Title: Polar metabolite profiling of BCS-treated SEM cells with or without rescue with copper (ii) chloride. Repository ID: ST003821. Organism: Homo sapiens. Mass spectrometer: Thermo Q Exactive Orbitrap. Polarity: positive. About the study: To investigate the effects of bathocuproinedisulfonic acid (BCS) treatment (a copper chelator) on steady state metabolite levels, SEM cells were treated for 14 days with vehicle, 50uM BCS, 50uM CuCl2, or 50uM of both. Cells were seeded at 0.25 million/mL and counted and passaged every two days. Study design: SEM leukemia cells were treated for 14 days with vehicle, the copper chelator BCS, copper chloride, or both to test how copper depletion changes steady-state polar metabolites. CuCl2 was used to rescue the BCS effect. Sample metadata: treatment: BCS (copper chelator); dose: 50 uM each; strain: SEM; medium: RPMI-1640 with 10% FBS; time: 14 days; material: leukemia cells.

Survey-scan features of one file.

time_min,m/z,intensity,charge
8.79,565.996,3.4e5,-
8.79,375.197,1.5e5,-
8.79,270.116,9.9e4,-
8.79,267.084,8.4e4,-
8.79,247.226,8.4e4,-
8.82,259.108,6.8e5,-
8.82,211.019,5.6e5,-
8.82,133.074,3.3e5,-
8.82,135.096,2.8e5,-
8.82,676.057,2.8e5,-
8.82,164.092,2.7e5,-
8.82,98.984,2.7e5,-
8.82,86.096,2.3e5,-
8.82,71.073,1.8e5,-
8.82,454.124,1.6e5,-
8.82,198.040,1.5e5,-
8.82,309.129,1.4e5,-
8.82,664.454,1.1e5,-
8.82,256.112,1.1e5,-
8.82,226.071,1.1e5,-
8.82,154.086,9.7e4,-
8.82,128.107,9.7e4,-
8.82,367.003,7.8e4,-
8.82,165.091,7.2e4,-
8.84,296.065,4.6e5,-
8.84,515.211,1.8e5,-
8.84,221.018,1.2e5,-
8.84,260.132,1.1e5,-
8.84,139.075,1.1e5,-
8.84,391.062,1.1e5,-
8.84,396.197,9.3e4,-
8.84,166.062,7.4e4,-
8.86,284.106,3.3e5,-
8.86,414.063,2.1e5,-
8.86,233.113,1.4e5,-
8.86,255.108,1.3e5,-
8.86,173.165,1.2e5,-
8.86,434.333,1.2e5,-
8.86,256.105,1.2e5,-
8.86,241.154,1.0e5,-
8.86,262.103,9.2e4,-
8.86,193.159,8.9e4,-
8.86,186.149,7.5e4,-
8.86,139.018,7.0e4,-
8.89,362.083,6.0e5,-
8.89,175.072,2.7e5,-
8.89,287.075,9.6e4,-
8.89,204.086,8.7e4,-
8.89,208.169,7.7e4,-
8.91,294.108,3.5e5,-
8.91,499.215,1.7e5,-
8.91,361.086,1.5e5,-
8.91,120.044,1.2e5,-
8.91,127.020,1.2e5,-
8.91,581.008,1.0e5,-
8.91,283.109,9.9e4,-
8.91,119.045,8.9e4,-
8.94,345.075,2.4e5,-
8.94,194.052,1.6e5,-
8.94,301.066,1.4e5,-
8.94,86.096,1.4e5,-
8.94,688.107,1.1e5,-
8.94,370.166,9.1e4,-
8.94,206.066,7.7e4,-
8.94,235.169,6.6e4,-
8.94,336.022,6.6e4,-
8.96,230.113,5.7e5,-
8.96,212.103,4.2e5,-
8.96,191.066,4.0e5,-
8.96,127.021,2.0e5,-
8.96,333.569,1.4e5,-
8.96,178.071,1.0e5,-
8.96,195.076,9.8e4,-
8.96,457.302,8.5e4,-
8.96,316.113,8.2e4,-
8.96,273.072,7.3e4,-
8.96,198.185,6.7e4,-
8.96,276.071,6.4e4,-
8.99,275.087,8.0e5,1
8.99,773.070,7.2e5,1
8.99,228.111,7.1e5,-
8.99,523.048,5.6e5,-
8.99,137.071,5.4e5,-
8.99,312.092,3.5e5,-
8.99,345.055,3.4e5,-
8.99,186.087,3.2e5,-
8.99,501.065,3.2e5,-
8.99,108.011,2.6e5,-
8.99,626.076,1.8e5,-
8.99,376.050,1.5e5,-
8.99,243.097,1.5e5,-
8.99,525.044,1.2e5,-
8.99,163.978,8.3e4,-
8.99,182.052,7.8e4,-
8.99,205.082,7.0e4,-
8.99,521.993,7.0e4,-
8.99,153.066,6.4e4,-
9.01,148.004,8.4e5,-
9.01,173.056,7.7e5,-
9.01,398.031,5.2e5,-
9.01,291.082,3.1e5,-
9.01,339.107,3.0e5,-
9.01,167.048,2.9e5,-
9.01,405.208,2.0e5,-
9.01,72.081,1.8e5,-
9.01,273.018,1.4e5,-
9.01,253.032,1.3e5,-
9.01,327.077,9.6e4,-
9.01,142.123,7.8e4,-
9.01,102.091,7.0e4,-
9.01,400.027,6.8e4,-
9.04,110.027,2.8e5,-
9.04,143.048,1.7e5,-
9.04,381.145,1.1e5,-
9.04,461.206,1.0e5,-
9.04,539.021,1.0e5,-
9.04,217.107,8.7e4,-
9.04,295.000,7.7e4,-
9.04,272.186,6.5e4,-
9.06,169.986,4.5e5,-
9.06,192.040,1.5e5,-
9.06,176.067,9.8e4,-
9.06,374.129,8.2e4,-
9.06,103.955,8.2e4,-
9.06,313.175,8.2e4,-
9.06,143.082,6.9e4,-
9.09,130.044,8.3e5,-
9.09,130.042,4.2e5,-
9.09,173.044,2.9e5,-
9.09,316.126,2.4e5,-
9.09,316.176,9.8e4,-
9.09,159.113,9.5e4,-
9.09,179.064,8.5e4,-
9.09,139.018,7.0e4,-
9.11,95.102,1.7e5,-
9.11,130.773,1.4e5,-
9.11,209.077,1.3e5,-
9.11,330.008,1.1e5,-
9.11,289.103,8.6e4,-
9.11,186.076,8.4e4,-
9.11,185.960,7.8e4,-
9.11,178.123,7.3e4,-
9.14,293.145,6.1e5,-
9.14,185.032,4.4e5,-
9.14,225.054,3.7e5,-
9.14,358.163,3.0e5,-
9.14,426.046,1.6e5,-
9.14,315.127,1.6e5,-
9.14,112.039,1.3e5,-
9.14,234.149,1.3e5,-
9.14,229.118,1.2e5,-
9.14,383.216,1.2e5,-
9.14,681.476,1.1e5,-
9.14,413.020,1.0e5,-
9.14,328.010,9.3e4,-
9.14,337.096,8.3e4,-
9.14,127.112,7.9e4,-
9.14,157.086,7.8e4,-
9.14,119.086,6.8e4,-
9.14,196.061,6.6e4,-
9.14,401.986,6.5e4,-
9.16,205.129,7.6e5,-
9.16,151.048,6.9e5,-
9.16,191.040,5.1e5,-
9.16,88.112,4.3e5,-
9.16,136.062,4.1e5,-
9.16,152.032,3.4e5,-
9.16,370.051,1.9e5,-
9.16,85.052,1.7e5,-
9.16,146.214,1.7e5,-
9.16,129.332,1.6e5,-
9.16,315.114,1.5e5,-
9.16,116.107,1.3e5,-
9.16,203.062,1.1e5,-
9.16,170.093,1.0e5,-
9.16,144.102,8.9e4,-
9.16,175.123,8.4e4,-
9.16,126.128,7.3e4,-
9.16,94.064,7.2e4,-
9.19,131.047,6.7e5,-
9.19,518.256,2.4e5,1
9.19,438.219,1.4e5,-
9.19,506.256,1.3e5,-
9.19,219.174,1.1e5,-
9.19,386.161,1.0e5,-
9.19,129.334,1.0e5,-
9.19,362.156,8.8e4,-
9.19,216.098,8.8e4,-
9.19,73.789,8.4e4,-
9.19,610.179,7.4e4,-
9.19,97.991,6.5e4,-
9.19,261.242,6.5e4,-
9.21,332.561,7.4e5,2
9.21,123.055,5.8e5,-
9.21,216.063,3.1e5,-
9.21,461.358,2.3e5,-
9.21,73.790,2.2e5,-
9.21,218.113,2.1e5,-
9.21,542.069,2.1e5,-
9.21,347.057,2.0e5,-
